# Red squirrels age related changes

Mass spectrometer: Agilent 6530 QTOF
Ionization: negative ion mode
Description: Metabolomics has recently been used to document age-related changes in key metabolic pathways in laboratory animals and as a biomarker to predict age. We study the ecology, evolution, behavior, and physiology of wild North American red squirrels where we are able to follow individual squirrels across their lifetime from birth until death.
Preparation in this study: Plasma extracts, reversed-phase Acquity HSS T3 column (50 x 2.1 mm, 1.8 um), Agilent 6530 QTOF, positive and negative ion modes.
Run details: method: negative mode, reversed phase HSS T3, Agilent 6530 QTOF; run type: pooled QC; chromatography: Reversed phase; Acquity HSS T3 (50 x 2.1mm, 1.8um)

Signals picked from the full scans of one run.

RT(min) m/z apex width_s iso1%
14.17 377.181 1.5e3 5 -
14.17 215.042 1.4e3 6 -
14.17 349.201 1.8e3 13 -
14.17 259.816 1.5e3 42 -
14.18 269.839 1.5e3 44 -
14.20 491.229 2.6e3 5 31
14.21 523.220 2.7e3 5 32
14.23 207.931 1.6e3 65 -
14.29 183.102 1.9e3 6 -
14.30 427.161 1.4e3 7 41
14.32 668.337 1.5e3 9 41
14.32 507.227 1.3e3 16 -
14.32 217.865 1.4e3 32 -
14.33 213.113 2.4e3 6 -
14.34 225.112 1.4e3 6 -
14.34 228.161 1.3e3 5 -
14.35 343.140 6.8e3 6 -
14.35 246.152 2.3e3 5 20
14.35 228.159 1.5e3 5 -
14.36 344.147 2.8e3 7 -
14.37 525.262 1.4e3 4 -
14.38 711.285 3.3e3 7 39
14.39 351.217 1.6e3 4 -
14.39 146.939 1.3e3 16 -
14.42 685.271 1.7e3 9 43
14.46 173.117 2.0e3 6 -
14.46 521.236 1.4e3 5 32
14.47 493.244 2.7e3 6 28
14.50 515.287 6.9e3 5 32
14.51 514.284 6.9e3 8 -
14.51 263.071 3.2e3 5 22
14.52 512.260 1.6e3 11 -
14.54 178.977 2.6e3 516 -
14.56 511.255 3.8e3 9 -
14.57 507.224 3.6e3 7 34
14.57 190.928 2.2e3 305 -
14.57 505.208 1.4e3 6 37
14.59 377.197 3.3e3 5 27
14.59 523.223 1.4e3 5 -
14.62 527.251 4.3e3 5 34
14.62 509.239 3.7e3 7 -
14.64 539.249 1.4e3 7 35
14.65 229.145 2.4e3 6 22
14.67 667.334 3.0e3 5 37
14.69 451.198 7.6e3 5 27
14.71 134.864 1.8e3 4 -
14.71 217.865 1.3e3 20 -
14.75 207.932 1.3e3 7 -
14.77 527.250 2.6e3 12 46
14.80 387.203 2.1e3 6 -
14.80 267.847 1.3e3 44 -
14.81 221.082 7.3e3 5 15
14.84 579.242 1.4e3 7 35
14.86 242.945 1.7e3 22 -
14.86 441.175 1.4e3 4 -
14.87 525.237 5.3e3 5 26
14.87 491.229 2.7e3 5 27
14.88 233.094 1.4e3 12 -
14.89 653.355 3.6e3 5 44
14.94 248.961 1.5e3 61 -
14.96 514.280 3.0e3 10 31
14.97 171.102 4.1e3 9 15
14.98 467.190 2.1e3 4 24
14.99 413.164 2.6e3 25 -
15.01 217.864 1.3e3 11 -
15.02 387.202 4.5e3 5 26
15.02 225.112 1.4e3 5 -
15.04 253.144 1.3e3 10 -
15.05 383.114 5.0e3 5 23
15.05 207.931 1.5e3 22 -
15.05 579.242 1.4e3 8 38
15.05 429.196 1.3e3 11 -
15.06 345.155 1.6e3 10 -
15.09 523.224 2.2e3 13 29
15.09 197.118 1.5e3 5 -
15.12 581.257 1.9e3 5 41
15.13 226.144 1.9e3 6 -
15.16 361.202 1.4e3 6 -
15.17 259.816 1.3e3 40 -
15.18 265.852 2.3e3 38 -
15.18 219.847 2.1e3 56 -
15.18 673.308 1.4e3 6 39
15.19 493.245 2.4e3 4 31
15.19 427.194 1.6e3 7 -
15.19 221.843 1.5e3 329 -
15.19 351.215 1.5e3 6 -
15.20 345.166 3.7e3 6 -
15.20 355.091 1.7e3 6 -
15.21 481.276 5.1e3 4 32
15.21 129.092 5.0e3 5 14
15.21 389.986 3.6e3 4 -
15.21 365.121 3.2e3 7 -
15.21 329.070 1.6e3 6 -
15.22 162.839 4.8e3 10 -
15.22 265.121 4.1e3 4 15
15.22 354.009 3.9e3 5 29
15.22 359.102 3.5e3 6 18
15.22 391.983 2.5e3 4 -
15.22 459.296 2.4e3 4 31
15.22 325.133 2.2e3 5 23
15.22 374.068 2.0e3 6 -
15.22 415.194 1.9e3 7 -
15.22 164.836 1.8e3 9 -
15.22 549.263 1.7e3 4 42
15.22 539.238 1.4e3 5 28
15.22 305.161 1.4e3 6 -
15.22 160.842 5.1e3 10 -
15.22 287.103 5.0e3 6 21
15.22 167.143 2.0e3 5 -
15.23 359.185 2.8e3 7 24
15.24 349.073 1.4e3 6 -
15.25 251.096 5.9e3 19 -
15.25 267.849 1.4e3 10 -
15.26 509.239 9.4e3 12 27
15.27 221.118 6.0e3 6 14
15.27 187.134 2.2e3 5 -
15.30 193.089 2.5e3 8 -
15.30 441.177 2.0e3 5 27
15.31 291.158 1.9e3 4 -
15.32 360.239 5.7e3 6 22
15.34 523.225 2.7e3 8 33
15.36 329.161 4.1e3 6 19
15.41 207.933 1.6e3 5 -
15.42 269.840 1.4e3 16 -
15.42 267.846 1.3e3 3 -
15.44 399.192 1.9e3 5 26
15.44 207.930 1.5e3 27 -
15.46 409.223 2.0e3 5 -
15.46 199.134 1.9e3 6 -
15.46 512.263 1.6e3 24 -
15.50 248.960 1.3e3 8 -
15.51 689.303 3.4e3 7 47
15.52 510.252 4.0e3 7 -
15.52 269.138 1.8e3 4 -
15.53 219.847 2.0e3 122 -
15.54 267.848 1.4e3 16 -
15.54 259.817 1.3e3 15 -
15.55 427.197 1.3e3 11 -
15.56 271.155 2.2e3 5 -
15.56 305.160 2.2e3 5 25
15.58 129.128 1.6e3 10 -
15.60 381.184 1.7e3 5 -
15.61 391.211 3.7e3 5 29
15.61 253.108 1.8e3 5 -
15.61 313.119 1.7e3 6 -
15.62 581.259 1.3e3 6 44
15.63 173.118 6.6e3 6 11
15.65 229.144 1.7e3 5 -
15.66 359.187 2.0e3 9 -
15.67 523.254 1.8e3 7 32
15.71 227.128 3.7e3 5 17
15.74 357.156 2.7e3 5 -
15.74 547.221 1.7e3 7 33
15.76 441.177 4.5e3 5 18
15.77 453.213 3.1e3 5 -
15.78 514.283 7.4e3 10 31
15.78 982.989 3.5e3 2 -
15.78 401.216 1.8e3 10 27
15.78 183.103 1.3e3 7 -
15.79 313.120 4.7e3 5 21
15.79 387.203 1.7e3 5 28
15.80 217.865 1.8e3 67 -
15.80 207.931 1.6e3 13 -
15.81 533.239 1.4e3 13 29
15.81 267.849 1.3e3 15 -
15.83 429.198 1.9e3 17 -
15.83 411.239 1.5e3 4 30
15.83 291.066 7.0e3 7 21
15.86 317.160 2.6e3 6 22
15.86 242.946 1.9e3 36 -
15.90 530.280 3.1e3 15 -
15.91 187.134 4.9e3 5 10
15.91 535.253 1.6e3 10 -
15.91 272.169 1.6e3 5 -
15.91 207.931 1.3e3 32 -
15.91 275.092 1.3e3 4 -
15.93 509.240 5.8e3 7 31
15.93 253.144 5.3e3 6 23
15.96 453.213 4.1e3 5 35
15.97 242.948 1.4e3 6 -
15.98 429.200 1.8e3 15 -
15.98 242.944 1.5e3 7 -
15.98 687.287 1.8e3 10 -
15.99 690.310 1.4e3 10 -
16.00 242.176 8.9e3 5 19
16.02 689.302 2.3e3 7 -
16.03 377.216 1.5e3 6 -
16.03 511.255 7.3e3 5 -
16.03 226.144 2.3e3 5 -
16.04 245.074 2.0e3 5 -
16.05 243.077 4.6e3 6 -
16.05 393.226 1.9e3 4 -
16.05 321.094 1.5e3 5 -
16.05 315.078 1.4e3 7 -
16.05 371.243 1.4e3 4 -
16.05 309.982 1.3e3 5 -
16.06 329.161 5.4e3 5 20
16.06 167.108 1.7e3 5 -
16.06 315.075 1.5e3 5 -
16.06 221.095 1.5e3 3 -
